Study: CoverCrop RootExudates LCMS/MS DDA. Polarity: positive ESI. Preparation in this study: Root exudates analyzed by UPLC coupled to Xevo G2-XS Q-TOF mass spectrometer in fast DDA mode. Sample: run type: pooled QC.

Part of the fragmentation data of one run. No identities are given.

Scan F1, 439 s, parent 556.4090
strong (>30%): 539.3118 534.6298 516.3594 514.8519 456.3095 415.1617 405.2235 367.1384 356.2132 329.0740 325.2054 319.1928 283.1067 265.1089 263.1307 258.1619 149.0271 115.0778
medium (5-30%): 265.1005 237.0595 170.1161 83.0764

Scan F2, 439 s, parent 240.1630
strong (>30%): 130.1611 111.0448
medium (5-30%): 225.1164 168.0799 159.0207 158.0600 157.1116 145.1059 131.1662 131.1576 130.1541 127.0569 121.0964 119.0935 117.1174 112.9582 109.0998 99.0485 96.0593 95.0859 84.9623 74.0995

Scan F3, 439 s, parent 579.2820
strong (>30%): 572.3070 571.3176 550.2784 544.1609 525.2933 517.2969 469.1906 421.2582 409.7440 402.2010 387.2470 380.1125 285.1442 282.1641 207.0777 207.0626 204.1807 196.1758 177.0768 175.0775 103.0455 96.9695

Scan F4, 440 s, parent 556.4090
strong (>30%): 539.2100 518.9152 514.3362 513.2208 490.0802 448.1561 446.1354 431.1346 386.0627 373.9600 324.1503 276.1866 223.0969 215.1277 213.0827 208.0722 189.1348 176.1107 176.0695 162.0799 104.0364 100.1160

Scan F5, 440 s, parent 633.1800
strong (>30%): 612.3097 606.4464 593.1724 590.3196 586.8548 560.1495 558.7701 543.2094 537.1013 499.5585 492.7484 473.2430 453.8231 445.7168 405.0763 365.1173 353.2306 339.1841 242.0547 173.1184 162.0760 161.1481

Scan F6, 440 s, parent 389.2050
strong (>30%): 381.8324 341.0761 334.1525 330.1162 308.2275 308.2144 305.1817 301.1402 275.2186 240.0287 235.1307 220.8675 189.0498 175.0813 166.0566 145.0334 135.1169 127.0710 123.0406 118.0331 107.0839 89.9761

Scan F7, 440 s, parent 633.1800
strong (>30%): 621.1767 598.8189 598.3371 589.1912 588.1115 560.4055 543.9708 519.2076 514.1469 496.1576 490.1748 487.1514 486.2033 485.1750 461.7286 407.2580 365.1186 363.1334 189.1257 175.1353 149.0230 107.9708

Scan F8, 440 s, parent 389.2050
strong (>30%): 349.2137 349.1558 329.1796 289.2325 259.2021 254.1105 247.0756 244.0964 242.0884 241.0891 241.0166 237.1954 231.0086 209.1782 209.0460 207.0677 199.1535 164.1270 149.0656 134.1082 124.1085 110.0561

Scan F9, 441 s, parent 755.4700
strong (>30%): 755.4742
weak (<5%): 750.6058 750.0752 737.3432 737.2810 732.4622 728.4144 726.9114 698.3192 679.4449 657.1629 636.1606 632.1824 613.1339 585.2729 552.7712 510.1942 469.0934 456.3303 432.0995 269.0936 154.1079

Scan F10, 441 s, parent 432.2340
strong (>30%): 418.2135 397.2982 396.2962 391.2451 372.2498 356.8076 322.1203 307.1426 226.1301 215.0556 209.1331 191.0750 184.1714 180.0974 157.0507 157.0425 156.0553 149.0233 134.0382 119.0858 112.0893 87.0456

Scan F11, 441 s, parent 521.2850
strong (>30%): 448.2475 447.1939 345.1182 207.0662
medium (5-30%): 486.3278 477.2888 443.1347 421.3290 415.2539 392.6617 337.1463 315.1449 281.1352 281.0989 279.1670 278.1803 266.8418 231.0901 224.1303 213.1293 117.0891 83.0870

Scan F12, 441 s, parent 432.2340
strong (>30%): 405.0535 392.1988 385.1537 373.9256 360.1601 351.1109 350.1539 322.2370 320.7777 313.1971 288.9943 279.1010 261.1599 247.1160 214.1600 207.0644 203.0588 191.1020 150.0353 144.0956 125.1071 125.0984

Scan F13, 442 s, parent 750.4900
strong (>30%): 715.3718 672.9433 655.3564 642.3915 505.7502 499.3175 349.2488 175.1360 117.0965 117.0880
medium (5-30%): 687.8380 590.8233 566.2907 526.0349 474.0881 445.1913 436.2197 295.0831 239.1519 234.1740 233.1774 99.0409

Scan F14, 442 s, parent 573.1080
strong (>30%): 469.0807
medium (5-30%): 470.1086 470.0817 424.1483 412.0572 411.0398 352.9938
weak (<5%): 528.1259 486.0506 469.1112 439.0059 435.1125 427.2394 411.0161 353.0144 275.1016 271.0039 265.1093 243.0973 241.1031 207.0646 204.9836

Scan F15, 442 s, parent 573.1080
strong (>30%): 469.0795
medium (5-30%): 470.0850 417.0634 411.0422 353.0090 352.9939 288.0775
weak (<5%): 470.1034 453.1033 446.9587 412.0626 412.0339 393.0228 368.0482 355.1907 287.1526 278.2145 238.1444 220.0357

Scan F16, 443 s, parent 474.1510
strong (>30%): 470.7487 382.1873 365.2749 340.1086 329.0703 300.0505 299.0400 298.0453 296.1025 275.1713 270.1960 264.1683 247.1016 229.1394 204.9861 191.1837 189.1416 184.1699 184.0202 149.0209 145.0921 121.0667

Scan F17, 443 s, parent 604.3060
strong (>30%): 598.9594 576.2827 565.1162 560.3267 536.2460 513.1898 509.6838 502.2204 469.0769 460.2522 424.1144 422.1291 407.7119 404.1841 275.1483 265.1130 215.0920 207.0745 207.0608 139.0402 117.0753 112.1160

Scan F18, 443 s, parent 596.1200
strong (>30%): 511.1697
medium (5-30%): 587.3797 579.3297 570.8161 547.6293 534.2106 512.1603 505.7143 489.2841 475.0789 409.2980 388.2933 373.2025 358.8104 320.1107 315.1488 303.6931 275.1263 225.1050 175.0986 165.0959 97.1062

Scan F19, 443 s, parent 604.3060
strong (>30%): 565.1335 215.0942
medium (5-30%): 595.2622 531.8209 523.1000 490.1971 479.2336 476.0554 471.2597 431.2041 412.1219 398.2194 370.2161 364.1167 301.0704 281.2686 243.2458 207.0673 146.0655 129.0597 127.0340 72.0736

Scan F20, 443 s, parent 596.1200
strong (>30%): 511.1549
medium (5-30%): 571.3478 552.9592 551.0941 538.1257 512.1583 512.1438 481.1055 478.3554 458.0254 409.1777 407.0873 390.9922 378.0922 377.1559 322.1826 307.1501 281.1440 279.0927 265.1186 200.9329 126.0358

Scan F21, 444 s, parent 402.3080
strong (>30%): 384.3386 384.3235 243.2107 147.1159
medium (5-30%): 385.3302 325.0180 320.2241 286.6985 244.2171 206.1667 187.1622 161.1322 159.1185 147.1267 142.1354 142.1201 125.1419 121.1019 112.1116 112.0750 109.1062 105.0690

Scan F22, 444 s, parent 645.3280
strong (>30%): 616.3313 527.2601 423.7094 413.1210 265.1131 207.0700 189.0611 157.0480 149.0227
medium (5-30%): 628.8287 621.7834 605.6090 499.2575 472.1876 427.1198 374.2364 299.1354 191.0647 180.1167 151.0433 149.0288 87.0507

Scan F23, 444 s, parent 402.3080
strong (>30%): 384.3277 243.2103 142.1235
medium (5-30%): 402.3034 385.3329 385.2081 384.3134 321.2213 302.2485 285.2186 276.1167 267.2133 264.0636 253.0193 243.2228 239.1532 202.1714 184.1849 147.1202 147.1128 119.0870 112.1135

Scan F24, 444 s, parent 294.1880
strong (>30%): 278.1974 277.1892 238.1656 217.0459 107.0952
medium (5-30%): 261.1214 253.1472 248.2158 223.1419 215.0429 213.0883 177.1297 175.1365 149.0604 144.0938 131.0471 125.0441 117.0728 96.0434 93.0756 92.0583 77.0443

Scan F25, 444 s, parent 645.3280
strong (>30%): 627.2230 587.1937 529.9761 523.1630 344.4262 315.1005 265.1139 265.0995 262.1391 215.0929 208.0847 207.0654 177.1073 157.0546
medium (5-30%): 614.2256 522.0034 483.0597 426.1913 413.1335 396.1543 381.1292 277.0753

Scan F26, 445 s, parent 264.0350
strong (>30%): 149.0232
medium (5-30%): 207.0646 189.0581 121.0269

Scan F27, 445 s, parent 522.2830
strong (>30%): 522.2784 449.7682 139.0446
medium (5-30%): 513.7534 448.7509 418.0302 401.2076 375.1536 365.1438 359.0685 356.1484 354.2592 327.1210 309.0821 309.0615 284.1064 278.1486 274.0489 240.1211 207.0714 207.0642 149.0195

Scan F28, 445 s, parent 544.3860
strong (>30%): 536.2947 526.2540 503.3698 502.2859 471.2393 442.1822 393.7302 309.1971 300.1621 298.1674 291.2240 266.2091 260.1248 233.1730 207.0659 175.1364 175.1292 159.0765 158.1384 121.0400 117.0889 103.0710

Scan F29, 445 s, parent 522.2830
strong (>30%): 473.4820 403.1007 403.0862 348.2637 329.2154
medium (5-30%): 520.3300 506.2744 481.1606 445.1700 401.2133 400.1071 399.1572 386.1093 357.1405 340.0654 309.0206 299.0811 269.0914 229.0382 223.0515 222.0454 207.0681

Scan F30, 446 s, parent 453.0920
strong (>30%): 407.3117 398.1741 389.1896 366.1826 339.0236 328.0265 234.1896 216.0754 207.0635 200.0743 149.0320 100.0584
medium (5-30%): 348.2063 337.0237 336.2249 307.1107 277.0868 247.1413 236.1685 229.0938 210.0867 59.0500
